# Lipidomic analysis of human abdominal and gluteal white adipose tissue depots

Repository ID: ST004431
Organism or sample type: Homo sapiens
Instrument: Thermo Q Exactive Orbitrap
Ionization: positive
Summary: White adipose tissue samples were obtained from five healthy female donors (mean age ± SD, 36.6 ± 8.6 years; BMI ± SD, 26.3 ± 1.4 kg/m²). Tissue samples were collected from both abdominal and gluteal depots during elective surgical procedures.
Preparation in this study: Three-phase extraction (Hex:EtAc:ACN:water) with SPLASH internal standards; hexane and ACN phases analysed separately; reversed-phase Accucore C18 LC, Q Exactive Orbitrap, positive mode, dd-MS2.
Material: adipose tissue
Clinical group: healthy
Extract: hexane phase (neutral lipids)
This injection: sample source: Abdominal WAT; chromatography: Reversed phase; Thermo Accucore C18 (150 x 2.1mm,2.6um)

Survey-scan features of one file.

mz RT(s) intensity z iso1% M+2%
558.511 726 5.3e5 - - -
696.577 726 2.2e5 1 51 -
644.495 726 8.6e4 - - -
315.254 726 6.4e4 - - -
406.281 729 6.4e5 - - -
388.343 729 8.4e4 - - -
375.322 729 8.3e4 - - -
537.358 729 8.1e4 - - -
657.487 731 8.9e5 - - -
664.589 731 4.5e5 1 44 -
700.575 731 1.3e5 - - -
340.294 731 1.0e5 - - -
432.281 731 8.8e4 - - -
728.607 731 7.7e4 - - -
301.294 731 7.0e4 - - -
689.533 734 1.2e5 - - -
631.471 737 1.3e6 1 39 -
436.343 737 1.2e6 1 29 -
337.274 737 4.7e5 - - -
575.505 737 4.5e5 1 48 -
564.500 737 3.2e5 - - -
701.554 737 1.6e5 - - -
569.456 737 1.6e5 - - -
407.284 737 1.5e5 - - -
372.137 737 1.0e5 - - -
522.386 737 1.0e5 - - -
299.222 737 8.0e4 - - -
682.365 737 7.4e4 - - -
659.506 739 4.6e5 1 47 -
683.485 739 2.8e5 - - -
358.202 739 2.6e5 1 27 -
574.542 739 1.9e5 - - -
314.278 739 1.6e5 - - -
429.261 739 8.3e4 - - -
337.236 739 6.8e4 - - -
901.806 739 6.7e4 - - -
384.208 742 7.1e5 - - -
676.552 742 2.3e5 - - -
524.542 742 1.9e5 - - -
372.067 742 7.0e4 - - -
393.299 745 5.0e5 - - -
550.557 745 4.7e5 - - -
934.810 745 3.2e5 1 59 -
939.764 745 2.8e5 - - -
920.756 745 1.4e5 1 63 -
710.593 745 1.3e5 - - -
667.532 745 8.9e4 - - -
424.203 745 7.6e4 - - -
872.773 745 7.0e4 - - -
577.482 747 1.6e5 - - -
545.510 750 3.2e5 - - -
908.793 750 1.7e5 1 69 -
662.574 750 1.6e5 - - -
703.546 750 1.0e5 - - -
417.347 750 9.4e4 - - -
699.598 750 7.8e4 - - -
654.567 753 1.1e6 1 42 12
647.466 753 9.9e5 1 43 13
549.919 753 9.7e4 - - -
396.907 753 7.5e4 - - -
261.093 753 6.2e4 - - -
328.358 755 8.7e4 - - -
504.861 755 7.9e4 - - -
605.477 758 1.5e6 1 38 -
621.451 758 3.9e5 - - -
940.780 758 2.0e5 1 57 -
684.579 758 1.6e5 - - -
352.247 758 1.3e5 - - -
623.454 758 8.6e4 - - -
725.613 758 7.3e4 - - -
529.463 761 4.4e5 - - -
597.487 761 4.3e5 - - -
624.558 761 2.6e5 - - -
629.514 761 2.0e5 - - -
605.586 761 1.4e5 - - -
427.847 761 8.6e4 - - -
415.107 761 8.5e4 - - -
862.750 761 7.3e4 - - -
683.523 763 1.3e6 1 43 10
922.293 763 5.4e5 1 93 81
699.498 763 4.3e5 1 40 -
738.625 763 3.7e5 1 49 -
743.581 763 2.2e5 1 63 -
568.429 763 2.0e5 - - -
707.602 763 1.5e5 - - -
770.600 763 1.1e5 - - -
860.597 763 7.7e4 - - -
673.482 766 1.2e6 1 44 -
680.583 766 1.0e6 1 50 -
603.497 766 4.0e5 1 41 -
598.542 766 3.0e5 - - -
644.563 769 3.7e5 1 42 -
649.518 769 2.6e5 - - -
717.565 769 1.9e5 1 41 -
411.120 769 8.8e4 - - -
257.191 769 8.3e4 - - -
412.854 769 8.2e4 - - -
267.232 769 8.1e4 - - -
712.610 771 2.6e5 1 44 -
577.482 771 2.4e5 - - -
